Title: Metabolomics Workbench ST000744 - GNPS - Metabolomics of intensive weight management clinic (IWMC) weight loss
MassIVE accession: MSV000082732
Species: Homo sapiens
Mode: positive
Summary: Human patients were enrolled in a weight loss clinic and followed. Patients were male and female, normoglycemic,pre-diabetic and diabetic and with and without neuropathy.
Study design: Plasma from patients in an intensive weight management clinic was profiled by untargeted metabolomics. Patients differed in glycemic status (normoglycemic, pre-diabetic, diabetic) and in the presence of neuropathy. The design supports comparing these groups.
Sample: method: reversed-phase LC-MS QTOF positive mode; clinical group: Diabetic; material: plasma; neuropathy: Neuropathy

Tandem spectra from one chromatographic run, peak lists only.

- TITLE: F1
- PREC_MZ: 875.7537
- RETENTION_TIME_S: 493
M/Z          intensity
-------------------------
817.7028     999
875.7564     211
816.7061     109
184.0719     88
837.6862     76
816.5968     51
845.6620     35
846.1656     33
838.6965     31
778.6025     26
185.0781     17
556.3350     13
654.6046     12

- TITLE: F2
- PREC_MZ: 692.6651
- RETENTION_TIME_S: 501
M/Z          intensity
-------------------------
692.6636     999
414.2682     167
413.2653     112
59.0631      70
301.1406     44
302.1462     37
616.5981     30
634.6161     12
598.5905     10
262.2493     7
675.5696     6

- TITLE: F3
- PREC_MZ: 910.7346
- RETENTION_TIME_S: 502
M/Z          intensity
-------------------------
852.6837     999
492.3777     328
632.6025     114
875.7016     86
184.0729     71
850.6674     65
432.3513     54
597.4882     51
850.6276     49
730.6081     42
552.4023     37
892.7204     32
632.5626     25
893.6863     20

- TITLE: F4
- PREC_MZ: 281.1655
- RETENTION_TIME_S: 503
M/Z          intensity
-------------------------
151.0281     999
150.0266     843
149.0229     533
281.1646     256
207.0927     195
206.0898     72
121.0285     56
123.0323     36
122.0328     36
205.0845     26
93.0355      19
65.0400      12
57.0749      12

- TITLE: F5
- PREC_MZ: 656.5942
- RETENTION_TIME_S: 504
M/Z          intensity
-------------------------
656.5875     999
638.6276     195
591.3546     57
309.0526     47
355.3772     23
621.4156     21
523.4675     19
384.3226     18
281.0174     17
411.3349     17
355.2800     16
300.2980     14
439.3994     13
385.3087     12

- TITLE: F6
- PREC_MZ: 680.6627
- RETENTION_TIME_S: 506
M/Z          intensity
-------------------------
680.6651     999
663.4526     448
59.0631      134
607.3897     130
495.2621     103
551.3284     93
381.3000     59
604.6021     42
575.5067     31
407.3162     27
439.2059     24
603.5298     22
383.3166     18
264.2681     12

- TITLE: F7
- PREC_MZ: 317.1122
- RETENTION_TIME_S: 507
M/Z          intensity
-------------------------
317.1156     999
256.9661     186
300.1728     45
74.1021      30
258.1384     28
256.9524     28
187.1476     24
264.2412     14
59.0671      7

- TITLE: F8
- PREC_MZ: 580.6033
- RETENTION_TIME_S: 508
M/Z          intensity
-------------------------
580.6019     999
302.1427     477
301.1421     470
562.5922     306
268.2980     266
312.3239     77
563.5676     41
286.3116     34
517.4684     15
240.2707     14
563.4737     9
563.5282     9
545.4660     7
301.1970     7

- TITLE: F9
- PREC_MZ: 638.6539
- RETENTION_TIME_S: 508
M/Z          intensity
-------------------------
621.3080     999
339.2918     912
603.5262     816
509.1835     422
620.6301     268
621.5581     173
59.0636      155
580.6187     93
621.6194     77
620.6063     75
453.1261     74
509.2103     69
301.1419     67
603.5722     66

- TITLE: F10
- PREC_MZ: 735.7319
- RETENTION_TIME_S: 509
M/Z          intensity
-------------------------
735.7285     999
88.1138      160
630.6113     115
648.6201     37
184.0708     19
733.4037     12
264.2660     11
718.7029     9
282.2882     9
648.5996     7
648.6541     7
264.2866     6

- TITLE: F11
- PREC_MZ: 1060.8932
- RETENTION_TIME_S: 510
M/Z          intensity
-------------------------
670.6071     999
1060.8845    536
413.2545     33
357.0665     32
413.2628     14
673.8604     13
448.1363     12
1000.6357    12

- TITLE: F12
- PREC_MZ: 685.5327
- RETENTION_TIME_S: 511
M/Z          intensity
-------------------------
685.5356     999
597.4881     20
683.3295     9
313.2654     8
370.3595     7
407.3115     7
671.5640     6
667.6537     5
295.0870     5

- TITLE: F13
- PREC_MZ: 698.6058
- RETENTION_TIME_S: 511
M/Z          intensity
-------------------------
698.6039     999
369.3492     801
663.5674     110
295.2248     56
680.6555     21
147.1160     17
277.2129     16
161.1312     15
680.6125     15
217.1942     12
367.3331     11
175.1480     10
243.2053     10
259.2469     9

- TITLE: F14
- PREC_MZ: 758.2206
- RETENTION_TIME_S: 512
M/Z          intensity
-------------------------
758.2206     999
281.0511     144
184.0731     125
503.1057     106
429.0875     70
341.0175     59
355.0685     48
415.0365     41
221.0834     24
147.0664     14
326.9682     12
207.0296     6
266.9968     6
369.1277     6

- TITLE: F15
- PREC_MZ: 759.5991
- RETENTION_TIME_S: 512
M/Z          intensity
-------------------------
184.0723     999
281.0489     446
504.1082     375
282.0521     279
430.0866     235
341.0172     220
503.1053     196
429.0889     170
185.0760     137
355.0699     131
342.0181     126
356.0691     110
221.0831     108
415.0311     96

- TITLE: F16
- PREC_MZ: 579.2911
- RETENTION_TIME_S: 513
M/Z          intensity
-------------------------
301.1416     999
579.2910     212

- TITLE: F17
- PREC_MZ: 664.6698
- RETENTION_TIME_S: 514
M/Z          intensity
-------------------------
664.6697     999
646.6417     252
608.3920     124
496.2654     109
552.3331     102
59.0627      75
279.2899     43
495.2705     37
629.5361     29
278.2854     28
440.2074     24
607.3933     19
551.3203     16
280.2913     15

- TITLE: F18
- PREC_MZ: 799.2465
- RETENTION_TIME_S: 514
M/Z          intensity
-------------------------
184.0706     999
391.2796     598
392.2842     508
149.0293     253
463.3621     149
739.5367     141
59.0639      130
797.1052     97
337.2762     95

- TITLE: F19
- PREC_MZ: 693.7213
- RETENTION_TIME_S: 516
M/Z          intensity
-------------------------
658.5825     999
693.7180     901
414.2701     474
415.2709     432
413.2641     238
676.5903     233
396.3556     211
579.5245     207
88.1128      205
337.2737     202
395.3501     182
338.2798     176
675.6437     140
302.1476     127

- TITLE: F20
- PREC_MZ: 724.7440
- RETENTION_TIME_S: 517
M/Z          intensity
-------------------------
664.4536     999
88.1131      685
619.6210     485
369.3529     351
59.0625      324
618.6157     262
608.3905     239
637.6256     212
552.3402     152
264.2661     128
370.3533     124
680.5927     117
283.2818     112
89.1169      102

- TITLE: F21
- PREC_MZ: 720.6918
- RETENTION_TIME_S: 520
M/Z          intensity
-------------------------
720.6948     999
579.5353     140
369.3511     77
59.0627      59
619.6245     26
703.5540     26
660.6104     14
184.0758     11
644.6383     10
88.1133      8
662.6496     7
317.2167     7
618.6199     6
644.6110     6

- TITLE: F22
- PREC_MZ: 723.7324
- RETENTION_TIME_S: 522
M/Z          intensity
-------------------------
723.7269     999
663.4546     152
88.1125      139
618.6201     121
370.3528     99
369.3516     77
636.6206     53
706.5017     40
607.3931     28
551.3339     25
551.3104     22
264.2654     20
608.5620     20
600.6210     19

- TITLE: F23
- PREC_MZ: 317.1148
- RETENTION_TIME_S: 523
M/Z          intensity
-------------------------
317.1142     999
256.9636     148
213.0429     39
211.0000     19
88.1151      19
117.0666     14
282.2528     11
154.9347     8

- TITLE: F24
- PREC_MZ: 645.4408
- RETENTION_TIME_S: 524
M/Z          intensity
-------------------------
645.4452     999
262.2516     29
589.3821     21
265.2737     20
345.1685     18
367.2513     18
264.2779     16
369.3578     12
627.5975     9
439.2844     8
289.1017     6
263.2650     6

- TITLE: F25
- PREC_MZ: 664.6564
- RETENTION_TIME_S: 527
M/Z          intensity
-------------------------
664.6541     999
646.6441     659
608.3921     283
496.2609     185
552.3260     128
495.2690     105
552.3476     84
440.2077     60
551.3325     43
629.5290     42
647.6412     39
298.3081     39
262.2486     33
628.6457     29

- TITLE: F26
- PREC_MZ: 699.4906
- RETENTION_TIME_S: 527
M/Z          intensity
-------------------------
699.4901     999
601.5154     185
579.5331     112
370.3501     59
369.3484     30
59.0619      13
370.4297     8
163.1451     8
331.1905     8
120.9680     7
301.1544     6
640.6536     6
60.0670      5

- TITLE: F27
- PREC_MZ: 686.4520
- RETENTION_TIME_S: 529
M/Z          intensity
-------------------------
391.2826     999
279.1575     362
149.0228     297
205.0845     97
167.0318     68
408.3103     53
261.1487     40
113.1315     27
369.3479     24
431.0898     18

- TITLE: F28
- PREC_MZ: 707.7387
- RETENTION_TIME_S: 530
M/Z          intensity
-------------------------
707.7352     999
88.1131      192
524.4667     123
672.6005     93
429.2358     88
690.7082     88
620.6277     86
317.1163     55
59.0640      46
602.6326     39
630.5395     37
690.5864     27
184.0765     26
690.7469     25

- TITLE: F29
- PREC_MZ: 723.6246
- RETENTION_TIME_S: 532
M/Z          intensity
-------------------------
632.6357     999
663.4520     652
650.6398     418
706.5029     294
723.6194     221
74.0975      212
264.2682     159
607.3873     138
551.3266     117
614.6184     95
59.0626      44
495.2567     35
282.2784     31
580.3562     26

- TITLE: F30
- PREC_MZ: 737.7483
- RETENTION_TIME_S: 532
M/Z          intensity
-------------------------
737.7471     999
88.1131      262
632.6319     215
650.6439     94
264.2687     34
614.6241     18
579.5409     5
